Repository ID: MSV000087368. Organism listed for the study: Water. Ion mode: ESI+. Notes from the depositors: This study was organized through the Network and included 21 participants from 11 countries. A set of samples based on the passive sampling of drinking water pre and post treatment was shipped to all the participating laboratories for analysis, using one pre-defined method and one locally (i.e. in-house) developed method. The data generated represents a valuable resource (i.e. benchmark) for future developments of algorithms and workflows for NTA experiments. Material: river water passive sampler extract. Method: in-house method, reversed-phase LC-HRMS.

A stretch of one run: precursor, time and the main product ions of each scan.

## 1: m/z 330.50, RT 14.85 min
M/Z	75.0247	117.0719	286.2180	76.0249	242.2301	287.2211	77.0219	288.2164	328.2635	118.0721	288.2092	243.2322	88.0569
INTENSITY	100	44	39	36	25	17	16	14	8	4	3	3	3

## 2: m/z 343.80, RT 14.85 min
M/Z	75.0247	286.2180	287.2211	117.0719	242.2301	243.2322	288.2164	230.2123	76.0262	328.2660
INTENSITY	100	61	20	18	13	4	4	4	4	3

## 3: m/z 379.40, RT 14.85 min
M/Z	368.2573	286.2227	75.0271	369.2595	287.2211	117.0719	328.2686	328.2558	89.0590	195.1196	370.2549	75.0320	352.2804	286.2013	338.3499	133.0831	242.2323	288.2307	76.0286	81.0684	149.0247	287.2378	288.2140	329.2583	329.2813
INTENSITY	100	43	36	34	19	15	11	8	7	6	6	6	6	6	5	4	4	4	4	4	4	3	3	3	3

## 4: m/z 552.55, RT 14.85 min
M/Z	286.2203	117.0749	346.2780	328.2660	75.0247	287.2282	368.2519	133.0847	89.0577	399.1493	329.2660	509.3464	438.1729	248.0248	283.1764	281.0465	177.1117	347.2709	440.1711	487.3784	509.3719	451.3504
INTENSITY	100	41	37	36	22	18	18	17	15	13	13	12	11	10	10	10	9	9	9	9	8	8

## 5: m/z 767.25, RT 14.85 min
M/Z	328.2635	329.2660	117.0719	368.2546	346.2780	286.2203	330.2726	330.2650	369.2622	75.0247	330.2598
INTENSITY	100	27	12	11	11	8	5	5	4	4	4

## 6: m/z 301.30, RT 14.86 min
M/Z	286.2179	75.0258	287.2210	287.2282	242.2300	242.2256	288.2187	288.2235	76.0248	288.2283	88.0567	76.0223	243.2277	288.2091	71.0838	118.0291	77.0230	118.0321	74.0394	243.2409	288.2043	77.0205	74.0430
INTENSITY	100	78	27	24	19	17	10	8	6	5	4	4	4	4	3	3	3	3	3	2	2	2	2

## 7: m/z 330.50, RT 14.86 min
M/Z	75.0245	286.2179	76.0248	117.0717	242.2278	287.2210	77.0218	328.2634	118.0735	288.2187	243.2321
INTENSITY	100	37	29	23	23	15	12	8	4	4	3

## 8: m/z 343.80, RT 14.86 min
M/Z	75.0245	286.2179	287.2210	117.0733	242.2300	76.0260	288.2187	288.2235	230.2101	288.2139	328.2660	230.2165
INTENSITY	100	61	19	18	11	4	4	4	4	3	3	3

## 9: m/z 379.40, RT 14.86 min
M/Z	368.2573	369.2676	75.0245	286.2227	328.2634	370.2576	117.0717	287.2234	287.2115	133.0829	352.2857	368.2357	89.0575	149.0246	338.3369	195.1176	117.0794	69.0683	147.1160	121.0998	266.9938	371.2598	230.2144
INTENSITY	100	30	23	19	11	10	10	9	8	6	6	5	5	4	4	4	4	3	3	3	3	3	3

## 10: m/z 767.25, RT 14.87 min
M/Z	328.2660	329.2685	117.0717	346.2780	346.2728	368.2600	286.2179	286.2227	330.2675	330.2751	75.0258	369.2568	368.2438	347.2788	347.2840
INTENSITY	100	25	19	10	10	8	7	7	5	4	3	3	2	2	2

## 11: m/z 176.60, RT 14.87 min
M/Z	75.0246	149.0212	149.0247	149.0281	91.0520	119.0473	119.0504	77.0392	91.0493	69.0684	77.0354	69.0660	98.9583	119.0427	119.0442	69.0461	60.0437	69.0437	98.9640	149.0126	77.0243	65.0378	67.0541	76.0248	91.0601	60.0011	60.0405	60.0459
INTENSITY	100	32	31	20	14	13	13	12	10	10	9	9	8	8	8	7	7	7	7	6	6	6	6	6	5	5	5	5

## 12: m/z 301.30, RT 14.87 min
M/Z	286.2204	75.0258	287.2211	242.2301	288.2236	76.0236	88.0581	287.2426	243.2300	74.0407	71.0851	76.0298	118.0291	77.0206
INTENSITY	100	76	56	20	9	4	4	4	4	3	3	3	3	2

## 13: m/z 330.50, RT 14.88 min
M/Z	75.0246	286.2180	76.0248	117.0718	242.2279	287.2211	77.0218	328.2661	118.0721	288.2188	243.2300	243.2366	88.0555	88.0581
INTENSITY	100	44	33	29	25	17	15	9	5	5	3	3	2	2

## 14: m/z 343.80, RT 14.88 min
M/Z	75.0246	286.2180	287.2211	117.0718	242.2301	230.2123	288.2188	76.0261	328.2661	328.2610	288.2284
INTENSITY	100	60	37	18	12	5	4	4	3	3	3

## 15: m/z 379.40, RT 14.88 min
M/Z	368.2602	286.2156	369.2624	75.0246	117.0703	287.2140	328.2686	370.2496	370.2659	352.2805	195.1216	89.0563	369.2353	133.0863	288.2164	368.2927	118.0736	149.0264	69.0672	242.2213	338.3267	76.0224	287.1972	267.0078	371.2491
INTENSITY	100	41	33	28	18	17	9	9	8	6	6	6	5	4	4	4	4	4	4	4	4	3	3	3	3

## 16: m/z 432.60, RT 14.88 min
M/Z	149.0419	360.2301	133.0114	361.2320	286.2204	328.2610	75.0234	281.0466	150.0458	89.0589	239.1534	281.0561	133.0846	223.0692	368.2575	239.1468	402.2779	361.2588	69.0695	207.0331	223.0565
INTENSITY	100	61	23	21	18	15	15	15	14	11	11	11	10	10	10	10	9	8	8	8	8

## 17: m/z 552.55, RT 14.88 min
M/Z	286.2180	117.0703	346.2755	328.2712	223.0629	75.0270	281.0490	287.2211	368.2602	133.0846	329.2661	89.0589	207.0270	399.1551	347.2763	287.2044	177.1117	297.0814	248.0270	283.1717	286.2443	438.1761	282.0572
INTENSITY	100	51	43	38	33	29	27	22	22	22	18	16	13	13	13	12	11	11	10	10	10	10	10

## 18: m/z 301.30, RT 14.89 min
M/Z	286.2179	75.0244	287.2234	242.2322	288.2211	88.0579	243.2343	76.0246	71.0861	77.0204	74.0393	118.0305
INTENSITY	100	90	32	19	7	5	5	5	3	3	2	2

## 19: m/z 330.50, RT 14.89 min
M/Z	75.0244	286.2179	76.0246	117.0701	242.2300	77.0216	287.2210	243.2299	243.2343	328.2634	288.2187	118.0718	88.0566	119.0702
INTENSITY	100	46	43	32	31	22	20	15	13	10	6	5	3	2

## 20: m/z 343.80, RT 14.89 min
M/Z	75.0244	286.2179	287.2186	117.0716	242.2278	328.2660	230.2100	288.2235	288.2187	76.0259
INTENSITY	100	50	15	14	8	3	3	3	3	3

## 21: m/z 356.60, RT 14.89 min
M/Z	75.0244	286.2155	117.0701	352.2857	328.2737	328.2609	117.0624	242.2344	76.0222	77.0229	151.0962	353.2845	74.0429	89.0561	133.0177	149.0434	182.1875	236.2219	256.2080	69.0705	83.0820	123.1118	128.0688	230.2079	346.2702
INTENSITY	100	86	39	26	12	9	8	8	7	7	7	7	5	5	5	5	5	5	5	4	4	4	4	4	4

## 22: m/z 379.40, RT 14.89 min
M/Z	368.2574	75.0256	286.2179	369.2596	287.2186	117.0746	328.2660	242.2322	370.2577	288.2163	76.0246	338.3396	195.1234	89.0587	81.0681	118.0688	329.2660	352.2857	117.0624	69.0682	97.0994	149.0262
INTENSITY	100	60	58	27	24	19	15	9	9	8	7	6	6	5	4	4	4	4	4	4	4	4

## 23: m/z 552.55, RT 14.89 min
M/Z	286.2131	328.2686	117.0731	346.2755	287.2210	75.0232	133.0828	368.2547	281.0559	223.0627	89.0574	347.2736	438.1642	399.1522	248.0180	177.1115	207.0268	282.0594	329.2634	327.2063
INTENSITY	100	58	54	46	42	29	27	25	24	24	23	19	17	16	15	12	12	11	11	10

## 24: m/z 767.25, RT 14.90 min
M/Z	328.2634	329.2686	117.0716	346.2755	286.2203	368.2547	368.2601	330.2649	330.2701	75.0256	347.2762
INTENSITY	100	30	11	11	8	6	5	4	4	3	2

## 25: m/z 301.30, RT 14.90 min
M/Z	286.2179	75.0245	287.2210	242.2256	288.2115	288.2211	76.0248	288.2259	288.2067	88.0567	76.0223	243.2321	71.0850	287.2425	288.2354	77.0218	74.0406	243.2233	74.0430	77.0242	118.0337	118.0291	71.0826	288.2019
INTENSITY	100	91	31	18	10	7	6	6	6	5	4	4	3	3	3	3	3	3	3	2	2	2	2	2

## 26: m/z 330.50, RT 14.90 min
M/Z	75.0245	286.2179	117.0717	76.0248	242.2278	243.2321	287.2210	77.0218	288.2187	288.2234	243.2233	288.2139	328.2659	118.0735	243.2475	88.0554	88.0580	119.0703
INTENSITY	100	41	41	35	28	20	19	15	14	11	11	11	9	5	3	3	3	2

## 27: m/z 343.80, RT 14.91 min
M/Z	75.0245	286.2179	287.2234	117.0717	242.2300	288.2163	230.2101	328.2634	288.2211	76.0248	328.2710	243.2321
INTENSITY	100	50	32	17	8	3	3	3	3	3	2	2

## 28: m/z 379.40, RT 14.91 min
M/Z	368.2573	286.2202	75.0258	369.2622	287.2210	117.0717	328.2685	370.2576	338.3421	286.1988	76.0236	195.1215	288.2211	368.2870	89.0562	352.2830	352.2962	149.0177	329.2608	73.0463	242.2256
INTENSITY	100	39	35	31	18	17	16	9	7	6	5	5	5	5	4	4	4	3	3	3	3

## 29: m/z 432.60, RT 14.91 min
M/Z	149.0435	360.2379	286.2179	361.2372	361.2479	133.0113	89.0575	150.0457	328.2710	75.0245	239.1445	133.0862	87.0431	360.2593	362.2378	368.2545	117.0717	151.0373	223.0627	177.1134	329.2685	369.2784	402.2749
INTENSITY	100	60	20	19	19	18	15	14	14	14	14	11	11	10	10	8	7	7	7	5	5	5	5

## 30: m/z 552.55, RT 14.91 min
M/Z	286.2226	346.2754	328.2710	117.0733	75.0258	133.0829	89.0589	223.0691	287.2162	347.2787	368.2545	281.0512	329.2736	399.1549	177.1116	262.0433	207.0330	288.2259	297.0910	327.2062	358.1421	494.5636
INTENSITY	100	42	39	36	25	25	22	19	19	19	18	17	12	11	9	9	9	7	7	7	7	7
